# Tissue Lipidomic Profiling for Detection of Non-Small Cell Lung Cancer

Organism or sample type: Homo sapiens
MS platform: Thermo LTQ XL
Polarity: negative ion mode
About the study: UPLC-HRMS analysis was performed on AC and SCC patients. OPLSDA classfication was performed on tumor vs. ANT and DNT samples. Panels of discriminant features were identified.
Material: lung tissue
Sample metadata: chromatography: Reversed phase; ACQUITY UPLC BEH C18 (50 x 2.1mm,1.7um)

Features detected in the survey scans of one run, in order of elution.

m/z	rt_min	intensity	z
173.080	5.83	1.1e5	-
597.483	5.87	3.5e5	1
534.487	5.87	2.4e5	-
193.635	5.87	1.0e5	-
161.044	5.87	1.0e5	-
765.575	5.87	9.8e4	-
159.065	5.87	9.2e4	-
737.496	5.89	2.0e5	-
818.532	5.89	1.7e5	-
206.641	5.89	1.4e5	-
570.465	5.91	5.6e5	1
783.514	5.91	3.8e5	-
674.512	5.91	1.9e5	-
161.993	5.91	1.1e5	-
862.592	5.91	7.5e4	-
767.540	5.93	2.4e5	-
210.004	5.93	1.2e5	-
119.023	5.93	1.1e5	-
100.735	5.93	5.2e4	-
791.486	5.95	5.2e5	1
774.577	5.95	2.8e5	-
894.546	5.95	2.4e5	1
760.556	5.95	1.4e5	-
791.592	5.95	1.3e5	-
751.578	5.95	7.8e4	-
158.974	5.95	6.6e4	-
847.531	5.97	4.0e5	-
128.966	5.97	2.2e5	-
723.498	5.97	1.9e5	-
863.579	5.97	1.8e5	1
735.513	5.97	1.2e5	-
208.025	5.97	9.3e4	-
677.550	5.99	4.1e5	-
844.546	5.99	2.9e5	1
180.030	5.99	8.1e4	-
194.009	5.99	5.8e4	-
173.993	6.00	8.3e4	-
155.008	6.00	7.0e4	-
297.243	6.00	6.8e4	-
129.018	6.00	6.7e4	-
126.001	6.00	6.4e4	-
123.900	6.00	6.2e4	-
112.002	6.00	5.9e4	-
233.154	6.00	5.8e4	-
126.903	6.00	5.5e4	-
732.481	6.00	5.5e4	-
101.062	6.00	4.8e4	-
817.501	6.02	2.4e5	-
171.065	6.02	8.1e4	-
242.175	6.02	7.1e4	-
134.864	6.02	6.9e4	-
194.137	6.02	4.6e4	-
834.565	6.04	4.8e5	1
135.030	6.04	1.6e5	-
726.507	6.04	1.4e5	1
132.866	6.04	9.6e4	-
158.081	6.04	7.8e4	-
751.581	6.04	6.8e4	-
171.019	6.04	5.2e4	-
113.987	6.04	4.6e4	-
716.521	6.06	2.6e5	1
840.538	6.06	2.3e5	1
784.548	6.06	8.8e4	-
780.554	6.08	1.1e5	-
160.014	6.08	8.0e4	-
814.561	6.10	5.9e4	-
786.563	6.10	5.4e4	-
747.455	6.10	5.3e4	-
879.593	6.12	4.1e5	1
188.020	6.12	6.4e4	-
116.024	6.14	1.3e5	-
151.013	6.14	1.0e5	-
269.212	6.14	4.8e4	-
847.590	6.16	1.1e5	-
227.020	6.16	7.3e4	-
860.577	6.16	7.0e4	-
175.025	6.16	3.6e4	-
659.512	6.18	5.0e5	1
792.526	6.18	1.7e5	1
803.499	6.18	1.4e5	-
200.892	6.18	9.4e4	-
773.471	6.18	6.4e4	-
742.537	6.20	6.4e5	1
200.641	6.20	2.0e5	-
606.509	6.20	1.5e5	-
698.909	6.20	8.7e4	-
133.013	6.22	2.7e5	-
846.589	6.22	1.8e5	-
556.493	6.22	7.9e4	-
171.019	6.22	6.1e4	-
170.009	6.22	5.3e4	-
201.988	6.22	4.8e4	-
115.038	6.22	4.5e4	-
808.549	6.24	9.9e4	-
819.548	6.24	8.7e4	-
741.524	6.24	6.1e4	-
744.562	6.26	6.4e5	1
762.537	6.26	2.9e5	-
699.496	6.26	2.3e5	1
725.511	6.26	1.4e5	-
144.019	6.26	9.0e4	-
825.561	6.28	5.4e5	-
787.548	6.28	2.8e5	1
781.537	6.28	1.5e5	-
770.533	6.30	4.8e5	-
768.554	6.30	2.4e5	-
212.020	6.30	1.3e5	-
141.019	6.30	1.0e5	-
119.006	6.30	9.6e4	-
204.004	6.30	7.3e4	-
866.553	6.31	1.8e5	-
203.020	6.31	1.3e5	-
896.564	6.31	9.7e4	-
147.001	6.31	7.8e4	-
177.004	6.33	9.9e4	-
874.555	6.33	9.2e4	-
121.998	6.33	9.1e4	-
849.563	6.33	7.1e4	-
131.033	6.33	5.8e4	-
135.001	6.35	7.6e4	-
862.591	6.37	2.1e5	1
647.539	6.37	1.5e5	-
221.640	6.37	1.1e5	-
690.563	6.37	8.2e4	-
774.589	6.37	7.6e4	-
159.030	6.37	7.0e4	-
763.540	6.37	6.6e4	-
145.049	6.37	6.5e4	-
135.018	6.37	6.5e4	-
151.997	6.37	6.0e4	-
207.145	6.37	5.4e4	-
708.496	6.39	1.2e5	-
867.557	6.39	8.6e4	-
886.478	6.41	1.6e5	-
222.015	6.41	9.6e4	-
885.458	6.43	4.0e5	1
221.389	6.43	2.0e5	-
873.547	6.45	1.0e5	-
689.557	6.47	1.5e5	-
734.533	6.47	1.5e5	-
802.495	6.47	1.3e5	-
171.101	6.49	5.3e4	-
885.475	6.51	2.1e5	-
204.004	6.51	9.4e4	-
636.480	6.51	8.0e4	-
851.563	6.51	6.7e4	-
744.518	6.53	7.9e4	-
208.025	6.53	6.5e4	-
648.542	6.53	6.1e4	-
601.523	6.53	5.8e4	-
145.049	6.55	6.7e4	-
297.243	6.55	6.2e4	-
188.020	6.55	5.0e4	-
688.490	6.56	4.5e5	1
696.495	6.56	1.2e5	-
558.464	6.56	6.9e4	-
215.020	6.56	5.8e4	-
202.633	6.56	5.2e4	-
186.880	6.58	9.7e4	-
838.547	6.60	4.6e5	1
150.996	6.60	2.0e5	-
224.020	6.60	1.1e5	-
769.556	6.60	1.1e5	-
227.020	6.60	6.9e4	-
115.919	6.60	6.7e4	-
764.550	6.62	6.4e5	1
808.549	6.62	2.2e5	1
183.030	6.62	1.1e5	-
176.993	6.62	1.0e5	-
204.004	6.62	9.6e4	-
834.565	6.62	8.3e4	-
131.070	6.62	4.2e4	-
796.549	6.64	3.8e5	-
271.227	6.64	7.4e4	-
878.551	6.64	6.0e4	-
699.496	6.68	4.8e4	-
594.509	6.70	1.2e5	-
600.519	6.70	9.8e4	-
242.175	6.70	6.7e4	-
135.018	6.70	5.6e4	-
736.549	6.72	2.1e5	1
907.619	6.72	8.6e4	-
111.007	6.72	4.7e4	-
864.558	6.74	4.6e5	-
717.515	6.74	2.0e5	-
184.014	6.74	7.1e4	-
193.384	6.74	6.0e4	-
209.009	6.74	5.2e4	-
215.389	6.74	4.8e4	-
760.548	6.76	3.5e5	-
229.024	6.76	8.9e4	-
793.606	6.76	7.4e4	-
866.592	6.78	9.6e4	-
177.004	6.78	8.9e4	-
598.505	6.80	1.6e5	1
895.569	6.80	8.3e4	-
865.598	6.80	7.9e4	-
129.054	6.82	9.1e4	-
201.988	6.82	6.9e4	-
145.014	6.82	5.6e4	-
871.569	6.84	1.0e5	-
196.983	6.84	7.8e4	-
133.998	6.85	4.6e5	-
865.559	6.85	9.3e4	-
848.540	6.85	8.7e4	-
113.023	6.85	4.8e4	-
150.990	6.85	4.7e4	-
225.060	6.87	6.9e4	-
129.018	6.87	6.0e4	-
163.002	6.87	5.1e4	-
785.517	6.89	8.2e4	-
899.563	6.89	7.9e4	-
221.024	6.91	6.9e4	-
450.350	6.91	6.5e4	-
759.502	6.91	5.1e4	-
234.015	6.91	5.1e4	-
121.003	6.93	5.2e5	1
678.554	6.93	9.8e4	1
150.001	6.93	9.1e4	-
158.081	6.93	5.8e4	-
815.554	6.93	5.3e4	-
115.038	6.93	5.1e4	-
144.065	6.93	5.0e4	-
661.556	6.95	4.9e5	-
231.931	6.95	4.6e5	-
187.941	6.95	2.2e5	-
663.563	6.95	8.7e4	-
229.024	6.95	8.2e4	-
119.023	6.95	7.0e4	-
793.558	6.95	6.8e4	-
158.035	6.95	5.1e4	-
194.010	6.95	4.6e4	-
161.009	6.97	1.4e5	-
885.640	6.97	9.3e4	-
204.999	6.97	3.5e4	-
191.018	6.99	6.1e5	-
784.547	6.99	1.1e5	1
179.008	6.99	1.1e5	-
188.020	6.99	6.7e4	-
757.501	6.99	5.1e4	-
206.019	6.99	3.8e4	-
133.998	7.01	5.8e5	-
148.998	7.01	4.3e5	-
662.559	7.01	2.8e5	-
819.517	7.01	1.5e5	1
123.007	7.01	9.4e4	-
213.004	7.01	8.8e4	-
747.446	7.01	7.6e4	-
809.552	7.01	7.6e4	-
148.014	7.01	7.2e4	-
367.263	7.01	6.6e4	-
231.999	7.01	6.4e4	-
126.903	7.01	4.4e4	-
173.008	7.01	4.1e4	-
755.542	7.03	2.8e5	1
591.477	7.03	1.4e5	1
176.009	7.03	1.2e5	-
161.993	7.03	7.8e4	-
294.178	7.03	6.0e4	-
208.025	7.03	5.2e4	-
150.990	7.03	3.8e4	-
762.562	7.05	3.7e5	1
106.003	7.05	9.7e4	-
871.533	7.05	7.3e4	-
116.034	7.05	6.5e4	-
165.018	7.05	5.2e4	-
143.070	7.05	4.7e4	-
248.972	7.05	4.6e4	-
201.112	7.05	4.5e4	-
132.019	7.07	8.0e4	-
297.243	7.07	4.9e4	-
204.956	7.07	4.7e4	-
865.616	7.09	1.3e5	-
204.004	7.09	7.2e4	-
157.014	7.09	6.0e4	-
144.044	7.09	5.6e4	-
122.006	7.09	5.5e4	-
228.015	7.09	5.5e4	-
423.326	7.09	4.3e4	-
754.538	7.11	6.0e5	-
133.998	7.11	5.4e5	1
843.593	7.11	9.6e4	-
111.007	7.11	7.7e4	-
786.466	7.11	7.5e4	-
129.018	7.11	6.7e4	-
649.556	7.11	6.5e4	-
115.919	7.11	5.5e4	-
185.081	7.11	5.0e4	-
892.569	7.12	1.2e5	-
145.049	7.12	7.2e4	-
870.551	7.12	7.0e4	-
159.030	7.12	6.0e4	-
822.565	7.14	6.8e4	-
213.988	7.14	5.3e4	-
699.497	7.14	4.2e4	-
566.514	7.14	3.9e4	-
864.608	7.16	2.3e5	-
842.588	7.16	1.7e5	-
138.018	7.16	7.6e4	-
781.558	7.16	6.6e4	-
149.023	7.16	6.1e4	-
255.232	7.16	4.3e4	-
231.015	7.16	3.7e4	-
133.998	7.18	5.8e5	-
192.022	7.18	6.3e4	-
171.019	7.18	5.5e4	-
880.603	7.20	6.0e5	-
136.998	7.20	2.2e5	-
857.600	7.20	1.3e5	-
899.563	7.20	7.2e4	-
647.539	7.22	1.2e5	-
204.988	7.22	5.0e4	-
173.008	7.22	4.3e4	-
824.580	7.24	1.7e5	-
164.993	7.24	1.2e5	-
907.623	7.24	7.7e4	-
169.998	7.24	5.4e4	-
196.633	7.24	4.5e4	-
881.609	7.26	3.2e5	1
786.452	7.26	1.2e5	-
155.008	7.26	7.1e4	-
795.591	7.26	5.0e4	-
131.033	7.26	3.8e4	-
194.009	7.28	5.4e4	-
152.009	7.28	4.5e4	-
796.592	7.30	5.4e4	-
111.018	7.32	7.7e4	-
505.331	7.32	4.4e4	-
722.580	7.34	4.5e5	-
790.499	7.34	1.9e5	-
722.427	7.34	1.6e5	-
132.866	7.34	1.2e5	-
768.548	7.34	1.2e5	-
180.880	7.34	1.0e5	-
303.232	7.34	8.3e4	-
123.900	7.34	7.9e4	-
227.020	7.34	6.9e4	-
822.534	7.34	6.7e4	-
459.326	7.34	5.5e4	-
113.023	7.34	5.2e4	-
163.025	7.34	4.5e4	-
722.445	7.35	3.9e5	1
722.599	7.35	1.5e5	-
764.598	7.35	8.2e4	-
134.864	7.35	7.4e4	-
135.969	7.35	5.4e4	-
151.013	7.37	9.7e4	-
242.175	7.37	7.7e4	-
144.044	7.37	5.3e4	-
180.629	7.39	2.0e5	-
726.524	7.41	2.4e5	-
126.903	7.41	9.6e4	-
144.019	7.41	7.8e4	-
666.058	7.41	6.8e4	-
626.535	7.43	1.3e5	-
119.023	7.43	1.2e5	-
158.974	7.43	7.6e4	-
756.550	7.43	5.7e4	-
145.628	7.45	1.2e5	-
147.001	7.45	7.7e4	-
269.211	7.45	6.8e4	-
128.966	7.47	2.6e5	-
582.461	7.47	2.1e5	-
748.457	7.47	1.3e5	-
672.496	7.49	2.0e5	-
702.507	7.49	1.0e5	-
173.993	7.49	1.0e5	-
821.589	7.49	8.5e4	-
133.998	7.51	6.0e5	-
752.520	7.51	4.5e5	1
782.570	7.51	3.4e5	-
847.550	7.53	1.1e5	-
187.133	7.53	7.6e4	-
890.573	7.55	1.6e5	-
194.892	7.55	8.2e4	-
271.227	7.55	7.3e4	-
194.641	7.57	1.9e5	-
768.532	7.57	1.9e5	1
187.384	7.57	4.5e4	-
849.547	7.58	3.7e5	1
846.546	7.58	2.8e5	-
653.506	7.58	9.3e4	-
129.054	7.58	7.1e4	-
899.563	7.60	2.5e5	-
822.589	7.60	1.4e5	-
193.888	7.60	7.6e4	-
151.997	7.60	6.7e4	-
783.518	7.60	6.1e4	-
794.532	7.62	6.2e5	-
719.540	7.62	3.8e5	-
819.517	7.62	3.4e5	1
823.547	7.62	3.2e5	-
676.513	7.62	2.8e5	-
820.585	7.62	1.9e5	-
846.599	7.62	1.3e5	-
598.496	7.62	1.2e5	-
165.018	7.62	1.1e5	-
176.993	7.62	5.3e4	-
821.556	7.64	1.9e5	-
593.493	7.64	1.1e5	-
